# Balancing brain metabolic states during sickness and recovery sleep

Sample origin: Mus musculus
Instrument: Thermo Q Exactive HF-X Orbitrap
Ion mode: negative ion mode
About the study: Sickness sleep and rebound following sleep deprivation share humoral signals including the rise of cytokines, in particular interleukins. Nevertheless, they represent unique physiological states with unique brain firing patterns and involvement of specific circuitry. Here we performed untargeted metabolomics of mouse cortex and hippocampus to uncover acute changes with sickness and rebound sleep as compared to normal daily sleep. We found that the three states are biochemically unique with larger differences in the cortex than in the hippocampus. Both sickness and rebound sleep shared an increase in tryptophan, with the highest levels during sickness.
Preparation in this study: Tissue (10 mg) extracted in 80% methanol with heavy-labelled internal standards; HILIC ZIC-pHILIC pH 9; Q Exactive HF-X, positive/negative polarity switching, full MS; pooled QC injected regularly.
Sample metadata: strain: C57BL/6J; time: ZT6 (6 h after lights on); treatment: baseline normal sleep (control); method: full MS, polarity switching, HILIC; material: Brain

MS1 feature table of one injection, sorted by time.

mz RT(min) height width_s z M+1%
73.0294 9.78 1.9e6 9 - -
89.0244 9.78 1.0e6 17 - -
182.9967 9.78 1.7e5 10 - -
156.9460 9.80 2.2e6 30 - -
100.9855 9.80 3.0e5 35 - -
294.8900 9.80 2.2e5 34 - -
103.9988 9.84 3.4e5 209 - -
312.9007 9.84 2.5e5 26 - -
201.9578 9.84 1.6e5 31 - -
206.0467 9.84 1.6e5 31 - -
252.8760 9.84 1.4e5 31 - -
96.9695 9.86 1.7e6 28 - -
117.9286 9.86 2.5e5 32 - -
121.0294 9.88 4.0e6 11 - -
116.9284 9.88 2.3e6 32 - -
172.9578 9.88 2.2e6 11 - -
196.9385 9.88 8.6e5 25 - -
232.9246 9.88 2.9e5 28 - -
173.9574 9.88 2.3e5 28 - -
194.9397 9.88 1.8e5 31 - -
414.8755 9.88 1.6e5 31 - -
256.9054 9.88 1.6e5 15 - -
234.9234 9.90 2.1e6 33 - -
252.9339 9.90 9.0e5 26 - -
330.9112 9.90 3.8e5 26 - -
138.0196 9.93 3.8e6 6 - -
129.0920 9.93 2.5e6 7 - -
196.8947 9.93 3.7e5 3 - -
174.9470 9.95 3.7e6 6 - -
252.9242 9.95 1.5e6 6 - -
234.9137 9.95 9.7e5 6 - -
238.9183 9.95 7.1e5 6 - -
312.8910 9.95 4.8e5 6 - -
330.9016 9.95 3.7e5 6 - -
298.8849 9.95 2.9e5 7 - -
220.9077 9.95 2.1e5 6 - -
338.8871 9.95 2.0e5 6 - -
348.9120 9.95 1.8e5 5 - -
175.9464 9.95 1.8e5 6 - -
196.9287 9.95 1.4e5 7 - -
336.8716 9.95 1.3e5 7 - -
216.9283 9.97 1.2e6 3 - -
178.9515 9.97 6.0e5 36 - -
374.8466 9.97 2.7e5 6 - -
172.9773 9.97 1.9e5 18 - -
358.8869 9.97 1.9e5 7 - -
374.8562 9.97 1.8e5 7 - -
358.8966 9.97 1.5e5 6 - -
392.8573 9.97 1.4e5 5 - -
196.8947 9.99 2.4e6 5 - -
308.0573 9.99 1.0e6 41 - -
93.0013 9.99 8.5e5 25 - -
318.8844 9.99 2.4e5 30 - -
232.9022 9.99 1.9e5 33 - -
280.9095 9.99 1.5e5 24 - -
315.8794 9.99 1.5e5 39 - -
138.0195 10.01 3.8e6 7 - -
143.1076 10.01 3.3e6 12 - -
73.0294 10.01 2.2e6 35 - -
394.8461 10.01 7.7e5 24 1 10
360.8759 10.01 1.9e5 15 - -
276.9283 10.01 1.6e5 17 - -
156.9460 10.03 3.5e6 12 1 2
272.9335 10.03 1.5e6 50 - -
394.8558 10.03 9.2e5 23 - -
89.0243 10.03 9.2e5 11 - -
412.8821 10.03 7.2e5 12 - -
474.8124 10.03 4.7e5 15 - -
432.8562 10.03 3.3e5 15 - -
352.8900 10.03 3.3e5 23 - -
178.8842 10.03 2.6e5 15 - -
376.8356 10.03 2.3e5 15 - -
590.8102 10.03 1.6e5 11 - -
378.8863 10.03 1.5e5 18 - -
504.0113 10.03 1.5e5 14 - -
330.8792 10.03 1.5e5 15 - -
458.8530 10.03 1.4e5 11 - -
512.8227 10.05 1.7e6 9 - -
390.9003 10.05 7.3e5 9 - -
316.8688 10.05 4.3e5 9 - -
436.8276 10.05 3.8e5 14 - -
610.7999 10.05 3.5e5 8 - -
198.9178 10.05 3.3e5 24 - -
94.9908 10.05 1.9e5 9 - -
354.8384 10.05 1.9e5 16 - -
488.8770 10.05 1.7e5 8 - -
652.7565 10.05 1.7e5 9 - -
510.8587 10.05 1.5e5 11 - -
314.9052 10.07 1.2e6 17 - -
137.9404 10.07 4.2e5 81 - -
197.8948 10.07 3.5e5 12 1 19
492.8329 10.07 1.9e5 16 - -
554.7791 10.07 1.7e5 9 - -
216.9283 10.08 2.1e6 15 - -
135.9449 10.08 1.0e6 44 - -
158.9252 10.08 6.5e5 12 - -
370.9102 10.08 5.3e5 18 - -
534.8049 10.08 2.6e5 10 - -
203.9467 10.08 1.9e5 22 - -
194.9418 10.08 1.6e5 14 - -
194.9517 10.08 1.4e5 14 - -
406.0342 10.08 1.4e5 16 - -
221.9573 10.08 1.3e5 24 - -
298.8584 10.08 1.3e5 11 - -
129.0920 10.12 2.4e6 12 - -
138.0195 10.14 3.7e6 12 - -
96.9771 10.14 5.4e5 8 - -
255.9128 10.16 2.4e5 31 - -
454.8384 10.16 2.3e5 24 - -
147.0297 10.16 1.6e5 8 - -
236.9026 10.18 1.9e6 30 - -
84.0090 10.18 1.7e6 16 - -
115.0399 10.18 9.3e5 39 - -
296.8693 10.18 4.8e5 31 - -
356.8614 10.18 3.3e5 30 - -
137.0275 10.18 1.9e5 8 - -
151.0399 10.20 7.8e5 23 - -
133.0141 10.20 7.4e5 12 - -
392.8923 10.20 3.2e5 47 - -
336.8876 10.20 1.6e5 22 - -
76.9699 10.22 4.1e5 50 - -
129.0920 10.25 2.4e6 7 - -
314.8802 10.25 1.4e6 33 - -
89.0244 10.25 8.7e5 11 - -
118.9514 10.27 2.7e5 48 - -
147.0298 10.29 1.8e5 34 - -
158.9616 10.31 2.5e5 13 - -
374.8467 10.31 2.4e5 31 1 18
276.8951 10.31 2.1e5 35 - -
174.9376 10.31 1.9e5 10 - -
220.9077 10.31 1.6e5 35 - -
143.1076 10.33 3.2e6 5 - -
175.9463 10.33 2.0e5 36 - -
256.9100 10.33 1.8e5 33 - -
332.8905 10.33 1.7e5 32 - -
78.9584 10.33 1.6e5 6 - -
392.8574 10.33 1.5e5 30 - -
158.9518 10.35 2.6e5 9 - -
138.0195 10.41 3.8e6 6 - -
174.9471 10.41 3.6e6 32 - -
115.0399 10.41 8.6e5 22 - -
298.8849 10.41 2.0e5 32 - -
143.1076 10.43 3.4e6 6 - -
180.9519 10.43 1.5e5 39 - -
129.0920 10.44 2.5e6 10 - -
151.0399 10.44 6.9e5 11 - -
238.9183 10.44 4.3e5 34 - -
128.0352 10.46 1.1e6 27 - -
96.9601 10.46 8.8e5 23 - -
152.9862 10.46 1.8e5 18 - -
217.9624 10.48 3.8e5 9 - -
343.9606 10.48 2.6e5 11 - -
338.8871 10.52 1.6e5 31 - -
234.9137 10.54 8.8e5 31 - -
158.9440 10.54 1.5e5 31 - -
144.9753 10.54 1.4e5 33 - -
330.9016 10.56 2.9e5 26 - -
84.0090 10.58 1.8e6 18 - -
252.9242 10.58 1.2e6 30 - -
89.0244 10.58 9.6e5 19 - -
80.9746 10.58 9.0e5 17 - -
135.9450 10.58 8.8e5 19 - -
236.9293 10.58 2.3e5 23 - -
253.9238 10.58 1.5e5 27 - -
138.0196 10.60 3.9e6 9 - -
274.8722 10.60 4.6e5 39 - -
158.9519 10.60 4.5e5 20 - -
312.8911 10.60 4.2e5 31 - -
172.9578 10.60 3.9e5 25 - -
336.8716 10.60 2.8e5 25 - -
316.8975 10.60 2.1e5 24 - -
272.8832 10.60 1.6e5 24 - -
348.9120 10.60 1.6e5 23 - -
294.9153 10.62 7.7e5 36 - -
356.9076 10.62 1.9e5 20 - -
171.1390 10.63 1.6e6 82 - -
138.0195 10.65 3.9e6 38 - -
196.9385 10.65 9.5e5 17 - -
96.9773 10.65 3.3e5 10 - -
174.9473 10.67 2.9e6 5 - -
117.9286 10.67 1.6e5 16 - -
194.9058 10.69 1.8e6 22 - -
195.9057 10.69 2.3e5 20 - -
198.9542 10.69 1.4e5 28 - -
314.8897 10.71 2.0e6 40 - -
116.9285 10.71 1.6e6 6 - -
96.9601 10.71 1.1e6 13 - -
202.9880 10.71 6.0e5 7 - -
330.9112 10.71 4.4e5 14 - -
374.8564 10.71 3.5e5 32 - -
312.9007 10.71 3.4e5 16 - -
278.9304 10.71 1.4e5 15 - -
234.9234 10.73 3.7e6 18 - -
84.0091 10.73 1.5e6 8 - -
196.9386 10.73 1.3e6 6 - -
252.9340 10.73 1.3e6 16 - -
294.8900 10.73 3.5e5 15 - -
212.9125 10.73 2.2e5 11 - -
386.0445 10.73 1.6e5 19 - -
470.8795 10.73 1.6e5 7 - -
